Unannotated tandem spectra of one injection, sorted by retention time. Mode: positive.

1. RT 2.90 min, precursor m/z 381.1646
95.082   329 | 121.035   377 | 125.096   311 | 131.048   341 | 137.062   431 | 147.077   341 | 155.108   407 | 163.079   401 | 173.156   389 | 181.047   293 | 207.060   766 | 213.126   311 | 232.069   305 | 236.047   371 | 271.147   323 | 272.153   419 | 283.146   377 | 301.115   347 | 317.189   353 | 319.163   311 | 322.986   359 | 337.161   335 | 345.145   562 | 347.104   311 | 363.155   490 | 364.177   323 | 379.202   323 | 381.170   999

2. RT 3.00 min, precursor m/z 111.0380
79.018   611 | 87.002   999 | 90.005   428 | 96.012   626 | 98.028   48 | 99.012   523

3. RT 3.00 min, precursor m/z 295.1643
103.048   549 | 107.087   225 | 113.064   788 | 115.073   422 | 121.062   718 | 136.056   661 | 139.073   816 | 143.068   549 | 161.130   844 | 181.048   732 | 181.071   971 | 191.107   957 | 201.010   830 | 209.111   563 | 214.921   549 | 214.962   422 | 225.165   506 | 232.169   732 | 232.987   577 | 240.172   999 | 255.036   633 | 260.975   661 | 261.145   605 | 276.132   464 | 278.141   718 | 278.167   253 | 279.130   450 | 293.097   577

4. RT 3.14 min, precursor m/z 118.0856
116.974   213 | 117.963   272 | 118.087   999

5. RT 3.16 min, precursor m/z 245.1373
83.049   520 | 107.087   357 | 125.098   235 | 172.043   325 | 178.040   211 | 185.052   333 | 187.127   252 | 193.077   512 | 199.129   528 | 199.179   382 | 217.048   495 | 217.150   366 | 218.175   487 | 219.177   422 | 222.061   398 | 223.072   309 | 227.125   276 | 229.141   414 | 234.105   349 | 235.089   244 | 245.141   999

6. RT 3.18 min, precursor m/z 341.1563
99.091   410 | 102.068   309 | 105.031   280 | 107.091   217 | 121.027   270 | 135.117   299 | 154.979   236 | 163.074   459 | 169.081   362 | 175.115   294 | 197.078   256 | 201.033   280 | 203.036   208 | 205.089   208 | 213.086   212 | 222.147   265 | 239.105   246 | 265.167   227 | 295.173   222 | 299.076   275 | 309.118   261 | 310.091   256 | 311.107   212 | 322.197   227 | 323.111   236 | 324.238   217 | 326.174   232 | 341.157   999

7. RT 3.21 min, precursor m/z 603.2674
165.093   72 | 167.073   125 | 168.074   89 | 181.050   130 | 183.067   68 | 211.096   105 | 213.115   77 | 225.078   70 | 227.057   206 | 228.057   67 | 245.067   260 | 246.077   72 | 263.080   166 | 265.108   125 | 268.098   85 | 317.093   70 | 341.133   72 | 355.060   72 | 415.116   81 | 415.161   999 | 416.167   145 | 417.158   88 | 417.227   69 | 426.118   76 | 433.174   129 | 456.210   89 | 573.187   110 | 601.154   67

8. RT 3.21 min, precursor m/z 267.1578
115.070   256 | 125.098   302 | 127.071   251 | 135.126   323 | 152.875   251 | 159.049   338 | 167.101   230 | 173.062   328 | 173.090   287 | 181.055   271 | 185.109   292 | 185.138   236 | 192.111   246 | 202.996   277 | 209.115   661 | 227.057   215 | 232.035   241 | 245.105   369 | 246.049   205 | 249.102   220 | 249.148   533 | 249.184   220 | 250.051   292 | 250.142   261 | 251.083   225 | 251.131   328 | 251.191   312 | 267.154   999

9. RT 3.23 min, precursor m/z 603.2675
161.072   417 | 167.094   348 | 168.061   392 | 175.063   348 | 181.047   348 | 182.059   398 | 183.048   386 | 203.067   379 | 205.090   322 | 206.081   411 | 227.099   436 | 245.077   322 | 247.054   341 | 263.081   777 | 267.164   329 | 272.067   341 | 319.121   360 | 354.161   423 | 357.134   329 | 385.164   348 | 399.134   398 | 415.165   999 | 416.167   588 | 433.181   367 | 441.152   676 | 445.164   348 | 533.269   322 | 549.698   386

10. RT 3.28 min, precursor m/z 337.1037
89.066   358 | 107.050   294 | 111.044   263 | 116.039   458 | 129.065   389 | 132.093   315 | 141.052   237 | 151.099   268 | 181.053   321 | 199.182   294 | 211.094   268 | 217.106   352 | 220.054   326 | 226.159   237 | 237.194   252 | 245.137   358 | 253.116   242 | 267.022   352 | 273.023   331 | 281.053   247 | 283.086   289 | 283.150   510 | 292.067   242 | 301.157   268 | 318.994   331 | 319.104   242 | 325.098   242 | 337.103   999

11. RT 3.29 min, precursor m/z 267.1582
99.042   365 | 120.082   333 | 125.056   301 | 155.101   389 | 161.135   198 | 167.017   484 | 182.973   507 | 191.107   555 | 203.115   293 | 209.080   103 | 209.114   349 | 210.123   587 | 212.254   127 | 214.065   412 | 221.097   341 | 231.146   428 | 244.975   389 | 249.150   888 | 260.141   484 | 267.157   999

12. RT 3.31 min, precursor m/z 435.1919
95.049   90 | 107.048   302 | 108.052   90 | 121.042   98 | 125.074   80 | 133.066   185 | 135.080   75 | 139.049   480 | 140.053   90 | 163.081   103 | 175.094   84 | 181.047   81 | 211.088   104 | 221.153   78 | 243.090   80 | 246.143   83 | 259.135   75 | 267.200   89 | 293.093   89 | 324.327   84 | 339.183   76 | 343.104   92 | 343.189   80 | 353.096   75 | 365.227   86 | 419.227   78 | 433.152   104 | 435.192   999

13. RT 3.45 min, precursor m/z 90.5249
88.024   999 | 88.119   223

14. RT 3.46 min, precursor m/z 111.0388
81.522   325 | 88.022   488 | 89.502   337 | 90.523   756 | 96.510   203 | 98.510   999 | 99.509   424 | 108.519   325

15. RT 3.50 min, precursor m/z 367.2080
166.060   327 | 193.084   353 | 208.109   464 | 210.078   294 | 218.074   333 | 221.076   229 | 223.093   385 | 225.153   294 | 231.104   248 | 233.112   268 | 234.130   294 | 251.118   646 | 252.133   294 | 273.141   333 | 274.121   333 | 280.943   372 | 291.160   411 | 309.171   457 | 338.692   450 | 340.976   268 | 348.216   261 | 349.172   522 | 350.200   248 | 351.220   242 | 351.249   261 | 365.139   464 | 365.227   327 | 367.203   999

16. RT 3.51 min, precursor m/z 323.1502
102.879   559 | 127.042   586 | 129.085   693 | 137.137   679 | 165.049   573 | 173.127   613 | 174.036   533 | 177.007   453 | 180.935   80 | 181.149   519 | 186.057   679 | 204.134   666 | 222.897   919 | 225.036   999 | 231.058   546 | 233.151   493 | 270.179   693 | 277.101   706 | 284.687   853 | 286.141   893 | 288.193   719 | 306.326   280 | 314.183   893 | 321.123   639 | 321.188   493 | 323.150   893

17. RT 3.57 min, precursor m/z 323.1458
95.049   192 | 121.099   106 | 125.091   180 | 137.099   223 | 138.053   183 | 139.073   126 | 140.072   192 | 167.112   186 | 175.089   169 | 179.105   132 | 180.144   126 | 181.055   112 | 183.094   132 | 201.114   129 | 203.053   157 | 219.023   163 | 223.087   140 | 227.114   183 | 237.025   132 | 256.015   129 | 262.036   189 | 263.160   115 | 276.998   160 | 285.154   180 | 306.211   112 | 309.178   157 | 321.175   137 | 323.148   999

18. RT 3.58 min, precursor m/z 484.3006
84.045   564 | 105.005   505 | 107.085   411 | 116.034   400 | 127.035   329 | 133.081   253 | 160.998   364 | 179.116   253 | 183.102   241 | 193.088   282 | 193.157   241 | 204.108   300 | 215.084   264 | 219.103   435 | 233.081   382 | 256.015   300 | 259.173   276 | 269.134   341 | 272.156   370 | 291.216   347 | 352.222   270 | 387.207   353 | 423.214   347 | 438.222   282 | 447.190   288 | 447.250   317 | 462.243   353 | 484.299   999

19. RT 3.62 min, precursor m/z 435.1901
107.049   321 | 111.044   96 | 121.041   345 | 133.061   94 | 133.095   92 | 137.058   109 | 139.050   190 | 140.069   129 | 155.086   92 | 173.080   100 | 177.086   148 | 181.106   122 | 221.084   109 | 233.096   90 | 234.114   113 | 246.147   107 | 262.110   96 | 274.137   100 | 287.053   98 | 287.107   94 | 334.087   103 | 349.173   103 | 353.193   100 | 371.197   89 | 417.175   441 | 418.183   133 | 433.148   103 | 435.188   999

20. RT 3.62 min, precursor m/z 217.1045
97.099   285 | 101.058   387 | 101.074   137 | 109.067   256 | 111.044   422 | 113.091   303 | 124.082   274 | 125.100   434 | 136.128   285 | 139.071   315 | 154.087   357 | 155.088   238 | 155.113   392 | 169.058   333 | 173.083   303 | 174.080   143 | 174.204   36 | 183.134   226 | 194.946   244 | 199.171   161 | 201.106   256 | 217.102   999

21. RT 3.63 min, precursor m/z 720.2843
167.076   239 | 181.049   999 | 181.084   212 | 182.049   243 | 221.114   212 | 233.077   359 | 261.020   228 | 269.118   201 | 271.104   262 | 279.090   228 | 289.169   201 | 305.116   235 | 325.076   278 | 326.098   197 | 331.156   216 | 341.122   193 | 343.105   285 | 365.174   259 | 377.219   204 | 405.242   235 | 438.235   239 | 440.255   201 | 471.145   193 | 473.184   204 | 609.294   259 | 648.689   231 | 702.336   259 | 703.443   309

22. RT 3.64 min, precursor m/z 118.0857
78.295   175 | 118.086   999

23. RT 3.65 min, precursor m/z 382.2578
81.031   130 | 125.096   101 | 139.046   133 | 154.060   128 | 160.986   123 | 161.092   111 | 167.112   175 | 173.114   103 | 203.149   103 | 222.147   167 | 239.145   143 | 247.208   143 | 262.211   229 | 263.060   121 | 280.163   111 | 290.210   443 | 291.146   135 | 308.221   160 | 308.270   101 | 314.095   145 | 314.197   145 | 319.018   101 | 321.106   98 | 338.184   128 | 357.063   101 | 362.190   118 | 380.225   98 | 382.255   999

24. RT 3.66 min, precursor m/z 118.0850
77.002   113 | 109.046   116 | 118.085   999

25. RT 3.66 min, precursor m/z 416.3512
97.105   164 | 151.111   140 | 155.068   149 | 156.078   174 | 164.047   155 | 167.073   372 | 184.136   171 | 209.081   143 | 211.155   155 | 245.068   177 | 248.015   208 | 287.057   136 | 307.196   183 | 319.136   202 | 330.102   149 | 334.734   161 | 345.044   186 | 347.037   149 | 359.143   183 | 363.212   202 | 378.266   214 | 380.256   183 | 384.174   140 | 391.699   168 | 396.280   171 | 398.146   155 | 401.151   186 | 416.350   999

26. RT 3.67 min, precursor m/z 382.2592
121.038   472 | 123.034   354 | 144.064   440 | 147.043   322 | 159.092   472 | 176.098   354 | 180.136   385 | 183.059   330 | 202.111   362 | 207.138   582 | 209.005   354 | 237.148   346 | 272.117   503 | 281.163   346 | 290.211   362 | 291.221   865 | 303.161   322 | 308.001   385 | 323.183   433 | 327.219   409 | 331.223   480 | 335.207   488 | 348.127   330 | 349.201   362 | 364.253   433 | 365.197   472 | 380.221   393 | 382.258   999

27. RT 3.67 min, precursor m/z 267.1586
95.082   513 | 110.107   843 | 121.084   486 | 161.084   275 | 164.942   412 | 171.114   431 | 193.008   532 | 209.117   586 | 221.117   504 | 223.138   449 | 234.741   449 | 247.101   229 | 249.084   486 | 249.743   137 | 251.196   504 | 267.162   999

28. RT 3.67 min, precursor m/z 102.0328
79.016   718 | 88.022   999 | 88.950   169

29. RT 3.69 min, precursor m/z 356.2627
87.079   376 | 103.075   589 | 137.055   418 | 139.071   563 | 147.074   341 | 160.084   452 | 161.059   333 | 173.101   452 | 175.134   504 | 179.116   606 | 181.063   692 | 181.119   367 | 191.129   487 | 192.062   376 | 197.097   324 | 211.143   316 | 220.937   546 | 227.096   341 | 231.061   470 | 247.815   401 | 311.111   393 | 311.164   350 | 338.173   376 | 339.055   461 | 339.223   393 | 345.014   376 | 346.208   393 | 356.264   999

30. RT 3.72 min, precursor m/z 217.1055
107.064   336 | 111.041   473 | 143.102   442 | 147.113   359 | 154.129   397 | 155.076   496 | 163.117   450 | 173.077   305 | 175.068   412 | 181.125   244 | 183.102   915 | 189.060   313 | 199.062   374 | 199.126   107 | 217.105   999

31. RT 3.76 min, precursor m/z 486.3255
87.045   165 | 88.047   100 | 89.061   112 | 103.074   190 | 117.090   81 | 129.088   118 | 131.048   75 | 133.085   138 | 146.099   117 | 147.099   106 | 165.111   72 | 177.111   90 | 199.112   70 | 211.131   85 | 217.137   102 | 236.065   78 | 293.175   97 | 303.202   106 | 306.910   82 | 314.179   70 | 357.965   91 | 373.210   71 | 408.137   72 | 411.263   90 | 445.166   68 | 469.302   76 | 470.302   86 | 486.328   999

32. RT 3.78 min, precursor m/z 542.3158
89.059   152 | 93.067   114 | 129.055   117 | 133.095   123 | 154.935   108 | 155.063   108 | 155.195   145 | 173.080   136 | 181.047   112 | 181.090   205 | 197.117   108 | 215.090   112 | 217.109   277 | 261.133   297 | 305.160   125 | 324.163   141 | 332.070   150 | 339.135   134 | 347.170   174 | 350.192   156 | 403.176   125 | 474.301   112 | 487.294   130 | 498.984   110 | 525.292   255 | 525.373   119 | 526.277   117 | 542.315   999

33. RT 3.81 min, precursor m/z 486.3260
124.082   453 | 132.086   402 | 162.093   525 | 166.096   352 | 179.073   374 | 185.082   410 | 189.106   374 | 211.132   381 | 242.130   467 | 248.137   338 | 254.110   410 | 267.132   446 | 268.173   359 | 282.110   446 | 306.141   331 | 326.159   352 | 340.840   345 | 349.159   352 | 417.272   575 | 425.138   352 | 431.238   367 | 433.251   374 | 440.164   410 | 440.231   388 | 441.191   525 | 451.290   532 | 484.223   374 | 486.320   999

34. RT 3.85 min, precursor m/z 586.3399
89.057   219 | 133.087   209 | 137.059   258 | 153.089   181 | 169.086   237 | 173.080   971 | 174.089   223 | 178.098   188 | 179.079   198 | 181.050   185 | 182.094   244 | 205.129   240 | 209.083   219 | 218.112   195 | 227.095   282 | 261.137   306 | 273.111   265 | 287.100   212 | 287.148   237 | 305.015   195 | 353.118   233 | 433.181   202 | 533.185   185 | 538.638   185 | 565.139   191 | 571.238   191 | 584.350   202 | 586.340   999

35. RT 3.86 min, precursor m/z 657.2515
107.050   418 | 152.080   425 | 181.049   999 | 213.086   390 | 216.129   524 | 219.097   404 | 220.101   453 | 238.107   418 | 263.073   425 | 268.147   510 | 271.130   354 | 272.149   503 | 287.090   369 | 297.116   404 | 302.144   482 | 333.121   383 | 343.102   800 | 377.169   425 | 401.111   390 | 413.164   383 | 416.148   446 | 486.224   418 | 509.263   347 | 510.745   369 | 512.215   369 | 538.181   439 | 654.210   354 | 655.018   369

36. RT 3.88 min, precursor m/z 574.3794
87.040   141 | 109.104   124 | 125.053   113 | 125.096   132 | 133.084   137 | 141.090   115 | 145.070   165 | 147.095   130 | 217.145   119 | 222.141   141 | 226.099   115 | 252.117   167 | 263.138   128 | 265.128   119 | 270.162   143 | 272.146   141 | 277.170   145 | 289.172   134 | 300.109   130 | 305.203   119 | 322.172   117 | 349.093   128 | 384.205   145 | 501.318   126 | 519.339   121 | 565.016   119 | 566.132   152 | 574.379   999

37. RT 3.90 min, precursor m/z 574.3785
85.063   113 | 103.073   90 | 125.098   116 | 129.086   160 | 147.103   89 | 155.068   109 | 177.091   106 | 179.068   97 | 202.167   92 | 227.162   99 | 238.015   115 | 249.149   120 | 257.034   85 | 266.093   90 | 268.082   106 | 269.043   106 | 295.146   102 | 297.202   99 | 319.150   127 | 328.101   101 | 330.120   102 | 359.110   196 | 403.196   99 | 406.989   102 | 485.335   115 | 492.337   96 | 525.136   111 | 574.380   999

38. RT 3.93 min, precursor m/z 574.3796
111.090   312 | 137.058   350 | 140.067   433 | 143.108   375 | 147.098   305 | 158.083   299 | 165.106   433 | 185.076   325 | 195.065   356 | 221.156   522 | 235.177   305 | 251.074   344 | 256.139   407 | 260.051   344 | 313.194   356 | 329.215   312 | 334.120   401 | 345.136   305 | 365.124   350 | 383.235   344 | 397.215   312 | 416.156   363 | 420.262   305 | 454.145   414 | 491.045   401 | 518.656   388 | 519.331   363 | 574.380   999

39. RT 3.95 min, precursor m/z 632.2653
165.118   204 | 167.073   226 | 175.072   245 | 181.119   226 | 182.062   241 | 191.071   999 | 193.093   253 | 199.115   204 | 209.084   200 | 242.056   185 | 263.109   200 | 281.143   192 | 287.104   215 | 325.097   181 | 337.102   253 | 356.113   181 | 363.262   234 | 387.148   200 | 417.162   219 | 418.154   185 | 487.198   234 | 497.116   200 | 552.073   192 | 580.646   219 | 586.293   196 | 592.727   211 | 613.263   249 | 630.368   215

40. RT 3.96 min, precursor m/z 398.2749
103.075   333 | 104.076   71 | 105.068   73 | 131.107   88 | 139.050   65 | 139.111   96 | 140.069   77 | 141.066   96 | 147.100   271 | 148.106   82 | 175.092   69 | 191.126   66 | 212.100   66 | 214.202   89 | 239.089   92 | 255.163   102 | 261.118   93 | 279.181   70 | 284.094   70 | 318.891   69 | 326.152   88 | 334.000   66 | 341.214   133 | 343.156   78 | 348.197   77 | 379.288   71 | 383.134   67 | 398.274   999

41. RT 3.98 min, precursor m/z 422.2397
101.058   474 | 123.052   456 | 136.087   448 | 157.083   491 | 161.094   568 | 189.115   646 | 210.061   551 | 210.116   542 | 211.062   482 | 213.110   439 | 217.111   999 | 217.145   620 | 231.123   542 | 233.112   663 | 243.127   439 | 261.171   577 | 264.045   689 | 269.076   612 | 279.901   456 | 309.137   482 | 360.256   775 | 366.231   542 | 367.163   491 | 386.226   534 | 387.203   818 | 388.205   560 | 395.232   448 | 419.236   456

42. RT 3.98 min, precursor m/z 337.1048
110.889   37 | 114.062   389 | 131.082   389 | 139.113   370 | 144.129   37 | 161.094   253 | 167.068   296 | 167.104   327 | 175.110   321 | 192.009   382 | 201.151   234 | 202.102   296 | 207.138   259 | 245.050   240 | 268.017   339 | 275.159   160 | 314.144   296 | 319.185   216 | 320.188   407 | 325.291   419 | 335.181   530 | 335.220   290 | 337.110   999

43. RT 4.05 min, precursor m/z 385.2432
103.077   999 | 119.047   663 | 125.094   921 | 127.112   482 | 143.109   525 | 149.136   551 | 155.074   525 | 167.074   525 | 167.102   534 | 177.115   594 | 209.114   439 | 214.097   482 | 215.140   431 | 230.075   439 | 243.124   474 | 273.141   655 | 279.100   465 | 284.094   612 | 292.077   431 | 343.167   525 | 351.225   879 | 352.212   810 | 367.246   474 | 369.130   431 | 369.273   448 | 370.283   568 | 375.815   448 | 383.230   439

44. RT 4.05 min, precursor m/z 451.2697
97.103   477 | 103.036   532 | 123.041   578 | 133.079   486 | 137.055   412 | 151.038   532 | 151.109   889 | 156.080   477 | 205.019   486 | 210.105   495 | 216.103   412 | 223.097   541 | 225.118   641 | 235.101   477 | 248.053   495 | 251.154   522 | 255.157   522 | 275.123   412 | 283.143   412 | 314.723   403 | 327.118   486 | 350.178   504 | 350.207   532 | 369.128   431 | 406.299   431 | 431.334   449 | 432.230   495 | 449.249   999

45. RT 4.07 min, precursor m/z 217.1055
80.945   568 | 111.046   999 | 135.077   584 | 155.017   538 | 156.058   538 | 170.976   215 | 189.120   906 | 199.098   845 | 201.143   753

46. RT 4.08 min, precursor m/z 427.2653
93.069   176 | 99.044   176 | 101.056   202 | 119.047   158 | 133.089   170 | 147.101   183 | 159.070   158 | 165.096   189 | 177.113   158 | 187.089   173 | 207.038   246 | 213.135   161 | 267.158   154 | 271.992   173 | 272.071   154 | 294.153   164 | 295.098   154 | 327.227   180 | 327.698   211 | 370.259   167 | 377.237   158 | 393.184   161 | 395.122   158 | 410.232   211 | 425.214   261 | 425.248   334 | 425.280   596 | 427.267   999

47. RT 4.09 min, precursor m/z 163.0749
84.959   551 | 105.031   448 | 106.034   508 | 125.982   448 | 137.055   560 | 142.008   190 | 143.997   336 | 145.104   465 | 145.999   164 | 160.026   301 | 163.072   999

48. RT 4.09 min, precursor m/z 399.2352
103.073   362 | 147.103   322 | 149.136   456 | 151.116   469 | 153.094   335 | 170.101   416 | 181.087   349 | 203.181   449 | 209.149   309 | 214.181   436 | 227.129   469 | 253.141   342 | 266.194   349 | 272.143   409 | 273.184   375 | 281.200   402 | 285.197   436 | 287.161   309 | 289.186   570 | 305.193   402 | 307.095   309 | 321.081   456 | 336.049   389 | 363.182   375 | 363.247   436 | 365.246   610 | 369.101   342 | 399.238   999

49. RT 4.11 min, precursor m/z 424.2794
97.065   244 | 106.986   228 | 107.083   329 | 110.073   194 | 111.075   267 | 115.077   217 | 123.039   225 | 149.133   279 | 156.078   236 | 193.118   186 | 197.086   178 | 200.112   232 | 229.145   403 | 235.104   201 | 257.024   205 | 277.223   178 | 303.050   240 | 307.137   221 | 327.705   225 | 356.936   190 | 369.257   217 | 370.267   217 | 378.268   209 | 389.240   209 | 398.305   190 | 404.223   194 | 409.286   194 | 424.280   999

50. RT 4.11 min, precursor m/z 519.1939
127.114   113 | 133.088   137 | 133.109   142 | 155.078   94 | 193.085   127 | 209.158   117 | 211.100   119 | 219.100   100 | 226.150   92 | 243.155   100 | 244.092   100 | 266.142   100 | 277.081   176 | 294.201   109 | 301.101   117 | 319.125   146 | 320.095   105 | 337.965   107 | 377.744   98 | 397.294   100 | 401.119   150 | 455.286   123 | 457.167   98 | 483.143   117 | 484.258   107 | 499.207   119 | 517.100   107 | 519.195   999

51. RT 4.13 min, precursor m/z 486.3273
90.979   203 | 103.074   263 | 107.046   242 | 127.107   203 | 135.080   199 | 140.065   220 | 143.106   203 | 144.076   178 | 147.099   199 | 153.055   174 | 159.087   242 | 178.056   167 | 186.143   220 | 189.114   235 | 219.100   260 | 225.105   171 | 237.160   220 | 265.112   174 | 273.141   235 | 290.062   188 | 325.147   409 | 344.107   185 | 433.177   178 | 451.328   256 | 455.213   185 | 471.236   195 | 484.309   373 | 486.325   999

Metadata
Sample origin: Homo sapiens
Instrument: maXis
Time: week 9
Treatment: personal products resumed
Material: skin swab, Arm
Clinical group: healthy
Method: C18 positive ESI, maXis Q-TOF
Dataset: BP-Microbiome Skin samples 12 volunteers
